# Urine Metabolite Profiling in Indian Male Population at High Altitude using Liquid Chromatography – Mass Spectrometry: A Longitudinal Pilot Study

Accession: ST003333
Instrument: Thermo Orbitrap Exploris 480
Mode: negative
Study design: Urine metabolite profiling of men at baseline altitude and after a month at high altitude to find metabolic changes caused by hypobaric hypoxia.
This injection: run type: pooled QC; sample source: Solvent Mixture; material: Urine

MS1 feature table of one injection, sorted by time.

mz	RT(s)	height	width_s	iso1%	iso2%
625.2590	314	8.8e6	5	27	-
231.0323	314	8.3e6	6	-	-
605.1965	314	6.8e6	6	-	-
564.1273	314	6.8e6	5	-	-
246.0974	314	5.2e6	4	-	-
609.2642	314	5.1e6	9	-	-
115.0762	314	3.9e6	9	-	-
299.0790	314	3.7e6	8	-	-
633.1372	314	3.6e6	4	-	-
611.2438	314	2.6e6	7	-	-
567.1265	315	1.4e7	5	26	-
264.1002	315	1.4e7	7	-	-
226.3884	315	9.5e6	8	-	-
127.0510	315	9.3e6	6	-	-
245.0115	315	8.7e6	4	-	-
327.0709	315	4.0e6	5	-	-
467.1112	315	3.7e6	5	-	-
258.0975	315	3.0e6	6	-	-
313.1030	316	1.1e7	4	-	-
245.0922	316	9.9e6	6	-	-
226.3904	316	8.0e6	7	-	-
121.0292	316	6.2e6	6	-	-
230.1025	316	3.1e6	7	-	-
365.1438	316	2.3e6	8	-	-
217.0167	316	2.3e6	9	-	-
165.0187	317	1.5e7	5	-	-
549.1946	317	9.4e6	7	27	-
621.2278	317	7.3e6	5	-	-
571.2307	317	7.2e6	4	-	-
623.2435	317	6.9e6	6	-	-
307.1209	317	6.1e6	4	-	-
317.0325	317	5.5e6	5	-	-
681.2852	317	3.2e6	4	-	-
259.0272	318	1.3e7	6	-	-
332.0798	318	1.0e7	4	-	-
609.2279	318	7.9e6	5	-	-
211.9966	318	5.4e6	11	-	-
291.0169	318	5.4e6	8	-	-
665.2538	318	5.3e6	6	-	-
443.0636	318	4.8e6	3	-	-
619.2121	318	4.4e6	6	17	-
357.0812	318	4.2e6	7	-	-
585.2279	318	3.9e6	3	-	-
628.1320	318	3.4e6	3	-	-
272.0222	318	2.9e6	4	-	-
461.1647	318	2.3e6	15	-	-
147.0658	318	2.1e6	22	-	-
567.2537	318	2.0e6	8	-	-
387.1282	318	2.0e6	5	-	-
641.2540	318	1.9e6	8	-	-
230.9960	319	1.1e7	7	16	-
425.1409	319	1.0e7	3	-	-
197.8071	319	9.4e6	4	-	-
616.1076	319	8.4e6	4	32	-
347.0970	319	7.8e6	6	-	-
275.1062	319	7.6e6	4	-	-
279.0534	319	5.7e6	4	-	-
339.0278	319	5.2e6	5	-	-
220.0607	319	5.0e6	3	-	-
233.1021	319	4.9e6	4	-	-
300.0536	319	3.5e6	4	-	-
264.9835	319	2.2e6	7	-	-
405.1390	319	2.2e6	13	-	-
363.1646	320	1.6e7	5	23	-
345.1177	320	1.5e7	5	16	-
257.1021	320	1.5e7	5	10	-
539.1320	320	1.2e7	5	27	-
336.0713	320	9.8e6	4	-	-
576.1736	320	4.7e6	5	-	-
343.0657	320	4.2e6	4	-	-
389.1075	320	3.0e6	9	-	-
558.1267	320	2.9e6	7	-	-
439.1358	320	2.6e6	4	-	-
189.1125	320	2.5e6	7	-	-
314.1055	320	2.1e6	4	-	-
401.1074	320	2.1e6	6	-	-
181.0708	320	2.0e6	6	-	-
134.0608	321	1.3e7	7	-	-
179.0343	321	1.0e7	5	-	-
345.1540	321	7.4e6	9	21	-
383.0968	321	7.1e6	4	-	-
315.0711	321	5.8e6	4	-	-
451.0996	321	4.2e6	5	-	-
319.1386	321	3.0e6	5	-	-
612.1368	321	2.8e6	5	-	-
255.0866	321	2.8e6	6	-	-
163.0395	321	2.6e6	6	-	-
289.1646	321	2.5e6	13	-	-
399.1869	321	2.4e6	6	-	-
399.1281	322	1.6e7	5	21	-
301.1282	322	8.3e6	10	14	-
403.1957	322	5.9e6	5	22	-
287.1489	322	4.7e6	31	-	-
322.0954	322	3.3e6	5	-	-
130.0870	322	3.2e6	5	-	-
568.1109	322	3.2e6	5	-	-
249.0065	322	3.0e6	6	-	-
225.0760	322	2.8e6	5	-	-
151.0607	322	2.8e6	47	-	-
319.0118	322	2.4e6	7	-	-
616.1687	322	2.1e6	12	-	-
242.1025	322	2.1e6	5	-	-
271.0271	322	2.0e6	6	-	-
143.0709	322	1.9e6	6	-	-
517.1477	323	1.4e7	5	19	-
180.0659	323	1.3e7	6	-	-
597.2281	323	8.1e6	7	29	-
261.1333	323	6.1e6	5	-	-
554.0952	323	3.3e6	5	-	-
197.8072	324	1.5e7	10	-	-
454.1272	324	1.4e7	5	18	-
303.1438	324	1.3e7	7	17	-
128.0350	324	1.3e7	26	-	-
505.2281	324	1.1e7	5	26	-
405.1750	324	7.0e6	10	-	-
339.0707	324	4.4e6	7	22	-
455.1541	324	3.0e6	5	-	-
112.0514	324	3.0e6	13	-	-
587.2802	324	2.9e6	4	-	-
202.0713	324	2.5e6	5	-	-
215.1280	324	2.2e6	5	-	-
401.1544	324	2.1e6	7	-	-
119.0347	325	1.1e7	24	-	-
239.9964	325	9.3e6	4	-	-
242.1158	325	4.5e6	5	-	-
127.0510	325	3.8e6	5	-	-
223.1080	325	3.6e6	5	-	-
403.9564	325	3.1e6	4	-	-
256.9752	325	3.0e6	5	-	-
415.1592	325	2.9e6	6	-	-
234.0797	325	2.8e6	4	-	-
601.2595	325	2.7e6	4	-	-
292.0851	325	2.6e6	5	-	-
643.3064	325	2.5e6	4	-	-
401.9594	325	2.4e6	6	-	-
290.1057	325	2.3e6	5	-	-
344.1813	325	2.3e6	8	-	-
645.2854	325	2.0e6	4	-	-
401.1801	326	1.8e7	6	22	-
401.1437	326	1.7e7	16	25	-
599.2438	326	1.5e7	4	-	-
277.0013	326	1.2e7	5	-	-
377.0897	326	6.3e6	7	-	-
342.1002	326	5.0e6	4	-	-
343.1021	326	4.1e6	5	-	-
231.0865	326	3.4e6	7	-	-
614.1890	326	2.2e6	5	-	-
503.2130	326	2.0e6	4	-	-
240.0870	326	2.0e6	5	-	-
209.0447	326	1.9e6	8	-	-
375.1285	327	1.1e7	6	22	-
195.8101	327	1.1e7	13	-	-
153.0189	327	9.6e6	6	-	-
246.9908	327	9.1e6	6	-	-
409.1522	327	9.0e6	5	22	-
353.0864	327	5.9e6	4	12	-
191.0343	327	5.9e6	4	-	-
231.0324	327	5.5e6	5	-	-
247.0271	327	5.0e6	6	-	-
210.0765	327	3.3e6	5	-	-
158.0817	327	2.7e6	21	-	-
367.1018	327	2.3e6	9	-	-
621.2275	327	2.3e6	5	-	-
278.9992	327	2.2e6	4	-	-
336.1112	327	2.2e6	4	-	-
588.1377	327	2.1e6	10	-	-
218.9960	328	1.3e7	7	9	-
134.0608	328	9.8e6	7	-	-
162.0225	328	8.8e6	5	-	-
335.1336	328	5.8e6	6	-	-
173.0813	328	4.1e6	8	-	-
421.1631	328	4.1e6	4	-	-
301.0852	328	3.5e6	5	-	-
178.0266	328	3.2e6	4	-	-
229.0167	328	3.1e6	6	-	-
170.0816	328	2.7e6	7	-	-
134.0370	328	2.4e6	5	-	-
252.9837	328	2.4e6	6	-	-
240.9803	329	1.8e7	5	12	-
302.1234	329	6.0e6	5	-	-
447.1855	329	5.8e6	10	-	-
161.0238	329	4.8e6	5	-	-
329.0866	329	4.2e6	5	-	-
274.0061	329	3.8e6	6	-	-
371.1332	329	3.1e6	6	-	-
337.0554	329	3.0e6	4	-	-
213.1124	329	2.2e6	5	-	-
107.0500	329	2.1e6	5	-	-
677.1732	329	2.0e6	5	-	-
287.1238	330	1.5e7	5	14	-
269.1134	330	1.2e7	5	14	-
383.0968	330	8.9e6	5	17	-
457.1130	330	5.8e6	5	-	-
382.0764	330	4.9e6	7	-	-
282.0795	330	4.5e6	5	-	-
165.0551	330	3.7e6	5	-	-
304.0850	330	3.4e6	6	-	-
183.0292	330	3.1e6	6	-	-
500.1326	330	2.4e6	5	-	-
313.1394	330	1.9e6	4	-	-
